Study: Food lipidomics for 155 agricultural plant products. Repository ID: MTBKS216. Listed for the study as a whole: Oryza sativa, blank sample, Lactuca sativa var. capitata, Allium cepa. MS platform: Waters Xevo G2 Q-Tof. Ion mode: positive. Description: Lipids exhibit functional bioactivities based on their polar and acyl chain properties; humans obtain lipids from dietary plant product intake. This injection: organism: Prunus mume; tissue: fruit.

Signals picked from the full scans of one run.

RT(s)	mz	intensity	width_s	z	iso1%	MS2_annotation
211	954.6101	1.5e5	4	1	57
211	149.9313	1.8e3	5	-	-
212	850.5392	8.7e4	7	1	48
212	833.5137	7.5e4	7	1	52
212	573.4849	6.2e4	7	1	41
212	776.5145	3.6e3	11	-	-
212	752.5206	2.9e3	7	-	-
216	778.5342	1.2e6	10	1	47	C44H76NO8P [M+H]+
218	736.4883	2.3e5	8	-	-	PE 36:6, C41H70NO8P [M+H]+
218	762.5246	3.3e4	6	1	50	PG 34:3, C40H73O10P [M+NH4]+
218	728.5171	9.0e3	10	1	39
218	836.5850	5.9e3	12	-	-
218	739.5020	4.8e3	10	-	-
218	1525.0338	4.4e3	6	-	-
218	595.4752	2.9e3	10	1	32
218	1475.0056	1.5e3	12	-	-
220	766.5392	1.6e3	12	-	-
222	956.6247	5.6e4	7	1	60
222	575.5021	2.3e4	7	1	32
222	808.5517	2.3e3	12	-	-
224	429.3708	9.1e4	11	1	34
224	754.5347	5.1e4	7	1	48
224	424.7922	2.3e3	11	-	-
224	848.5773	2.0e3	9	1	45
224	711.4758	1.5e3	14	-	-
227	792.5583	2.2e5	7	1	50
227	615.4909	3.2e3	9	-	-
227	335.2578	2.8e3	7	-	-
229	780.5496	6.4e5	9	1	48	C44H78NO8P [M+H]+
229	738.5038	1.4e5	6	1	46	PE 36:5, C41H72NO8P [M+H]+
229	764.5395	1.0e4	11	-	-
229	742.5368	8.3e3	12	1	39
229	747.5137	6.9e3	13	-	-
229	427.3777	6.8e3	9	-	-
229	1560.0890	4.3e3	6	-	-
229	1520.0601	4.3e3	10	-	-
229	838.6028	3.5e3	10	-	-
229	1452.0460	2.5e3	10	-	-
231	784.5558	2.0e4	9	-	-
231	730.5353	4.4e3	12	-	-
231	861.5483	2.8e3	8	-	-
233	430.3754	2.0e4	8	-	-
233	710.4740	2.6e3	49	-	-
235	958.6435	1.6e4	12	-	-
236	1512.0932	7.9e4	6	-	-
236	756.6888	7.0e3	6	-	-
236	1536.0953	4.5e3	18	-	-
236	756.7719	1.8e3	13	-	-
239	756.5491	1.6e6	8	1	46	C42H78NO8P [M+H]+
239	714.5021	3.9e5	7	1	45	PE 34:3, C39H72NO8P [M+H]+
239	1470.0483	5.0e4	7	-	-
239	794.5740	4.8e4	7	-	-
239	1429.0056	3.2e4	7	-	-
239	1472.0549	2.3e4	7	1	26
239	717.5100	8.6e3	7	-	-
239	1538.1106	7.1e3	8	-	-
239	574.4869	2.2e3	13	-	-
239	552.5012	1.7e3	12	-	-
241	782.5640	1.7e5	11	1	48
241	577.5161	3.0e4	6	-	-
241	766.5551	3.0e4	6	1	41	PG 34:1, C40H77O10P [M+NH4]+
241	749.5292	1.7e4	10	1	43
241	1496.0613	9.3e3	6	1	78
241	1454.0199	6.7e3	6	-	-
241	814.6019	5.2e3	16	1	50
241	573.4859	3.5e3	33	-	-
241	1456.0208	2.9e3	10	-	-
241	744.5548	2.8e3	13	-	-
241	756.8508	2.5e3	10	-	-
241	787.5727	2.4e3	12	-	-
243	740.5182	5.4e4	8	-	-	PE 36:4, C41H74NO8P [M+H]+
243	1428.0160	2.1e3	11	-	-
245	934.6417	3.4e4	6	1	55
247	850.5894	1.1e4	8	1	59
247	417.3693	5.4e3	6	-	-
247	322.2671	4.2e3	14	2	58
247	689.5004	2.5e3	14	-	-
249	770.5692	5.9e4	6	1	51
249	809.5781	4.2e3	8	-	-
249	728.5160	2.7e3	12	-	-
249	732.5493	2.6e3	10	-	-
249	811.6047	1.7e3	6	-	-
249	789.5398	1.5e3	10	-	-
251	1514.1090	3.3e3	8	-	-
251	758.7049	2.2e3	8	1	26
251	759.4371	1.9e3	16	-	-
253	758.5632	7.3e5	12	1	46	PC 34:2, C42H80NO8P [M+H]+
253	716.5175	1.8e5	8	1	46	PE 34:2, C39H74NO8P [M+H]+
253	960.6543	2.9e4	10	1	58
253	1474.0771	1.8e4	8	-	-
253	1516.1218	1.2e4	10	1	82
253	797.5905	1.2e4	10	-	-
253	816.6139	6.5e3	10	1	51
253	1476.0855	6.3e3	8	-	-
253	575.5010	3.4e3	16	-	-
253	617.5099	3.0e3	12	1	43
253	1472.0588	1.6e3	6	-	-
255	796.5821	6.7e3	10	-	-
259	814.5542	2.8e4	12	1	42
259	748.5795	2.6e4	6	-	-
259	613.4769	1.2e4	6	-	-
259	688.4868	8.7e3	20	1	41
259	397.3812	6.3e3	6	-	-
259	690.5007	5.9e3	14	1	21
259	671.4584	4.2e3	15	-	-
259	712.4841	2.6e3	41	-	-
259	1247.7338	2.3e3	10	-	-
259	335.2565	2.2e3	16	-	-
261	742.5331	1.2e5	7	1	45	PE 36:3, C41H76NO8P [M+H]+
261	430.3772	9.7e4	7	-	-
261	431.3835	5.7e4	12	-	-
261	429.3703	5.7e4	9	-	-
261	445.3692	3.9e3	9	1	10
261	852.6051	1.8e3	15	1	85
261	595.4721	1.6e3	15	-	-
263	784.5794	3.6e5	10	1	47
263	787.5873	1.0e4	14	-	-
263	773.5896	8.2e3	7	-	-
263	842.6320	4.5e3	12	1	45
263	788.6026	4.1e3	10	-	-
263	1568.1568	2.2e3	9	-	-
263	1485.0567	2.2e3	9	-	-
265	734.5637	8.2e3	10	-	-
265	811.6000	2.0e3	17	-	-
268	750.6016	2.3e3	17	-	-
269	453.3912	1.5e4	6	-	-
269	197.1529	8.9e3	6	1	9
269	141.0910	4.0e3	6	-	-
269	750.5918	3.2e3	12	-	-
269	1261.7528	1.9e3	19	1	92
271	761.5826	1.8e4	10	1	57
271	816.5709	1.6e4	8	1	51	PS 38:2, C44H82NO10P [M+H]+
271	606.5140	2.1e3	16	-	-
273	632.5206	4.9e4	7	1	45	DG 36:5, C39H66O5 [M+NH4]+
273	798.6048	9.2e3	7	1	42
273	615.4974	5.2e3	8	1	35
273	828.6066	3.6e3	13	1	48
273	674.5643	2.9e3	6	1	33
277	744.5492	2.3e4	6	1	48
277	597.4884	1.6e3	6	1	32
279	1263.7599	2.0e3	11	-	-
280	786.5955	1.2e5	12	1	51	PC 36:2, C44H84NO8P [M+H]+
280	844.6427	1.9e3	11	1	37
280	774.6015	1.9e3	6	-	-
281	537.5326	1.7e4	5	1	47
281	595.5862	3.0e3	5	-	-
281	764.6121	2.2e3	6	-	-
282	842.5900	3.0e3	11	1	42
284	798.5919	1.7e3	10	-	-
285	776.6107	2.0e4	7	-	-	PC 35:0, C43H86NO8P [M+H]+
285	473.3993	3.0e3	6	-	-
285	830.5862	1.5e3	9	-	-
286	650.5637	7.6e3	9	1	45
286	613.4775	7.5e3	9	1	45
286	622.5382	5.1e3	7	1	46
286	697.3997	1.9e3	7	-	-
286	679.5619	1.4e3	7	-	-
288	608.5215	1.8e5	7	1	42
288	591.4961	2.7e4	7	1	41
288	816.6521	1.9e4	6	1	56
288	770.5668	1.4e4	7	1	45	PE 38:3, C43H80NO8P [M+H]+
288	649.5490	4.3e3	10	-	-
288	800.6218	2.4e3	15	-	-
288	629.4535	2.3e3	7	-	-
290	634.5370	2.8e4	8	1	45
290	573.4874	9.8e3	9	1	37
292	617.5113	2.6e3	7	1	54
294	812.6116	1.6e4	16	1	50	PC 38:3, C46H86NO8P [M+H]+
294	778.6263	1.1e4	8	1	46
294	762.5980	1.9e3	8	1	44
295	481.4251	2.5e3	6	-	-
297	790.6281	1.2e4	5	1	41
297	800.6605	2.8e3	5	1	25
298	584.5223	1.1e4	9	1	43	DG 32:1, C35H66O5 [M+NH4]+
298	798.6431	1.0e4	5	1	42
298	780.6301	2.6e3	7	-	-
300	844.6023	2.9e3	6	-	-
300	789.6143	2.4e3	8	-	-
301	626.5618	2.1e3	5	-	-
301	430.3740	3.3e3	14	1	15
301	852.6502	1.9e3	6	1	60
302	549.4852	1.8e4	4	1	36
302	830.6688	1.7e4	5	1	53
302	567.4984	1.5e3	7	1	47
303	663.4497	3.6e4	6	1	47	Tris(2,4-di-tert-butylphenyl)phosphate, C42H63O4P [M+H]+
303	680.4795	9.3e3	6	1	46
303	772.5846	9.0e3	6	1	49
303	721.5012	8.0e3	6	-	-
303	722.5163	5.6e3	8	1	43
303	668.6148	2.5e3	7	-	-
305	610.5371	8.3e4	5	1	43	DG 34:2, C37H68O5 [M+NH4]+
305	505.4225	1.1e4	5	-	-
305	313.2727	9.7e3	5	1	20
305	652.5821	6.9e3	5	-	-
305	615.4939	6.2e3	8	1	32
305	624.5536	3.7e3	5	1	49
305	638.5683	3.0e3	8	-	-
305	651.5619	2.8e3	4	-	-
305	594.5120	2.0e3	8	-	-
305	708.5058	1.7e3	6	-	-
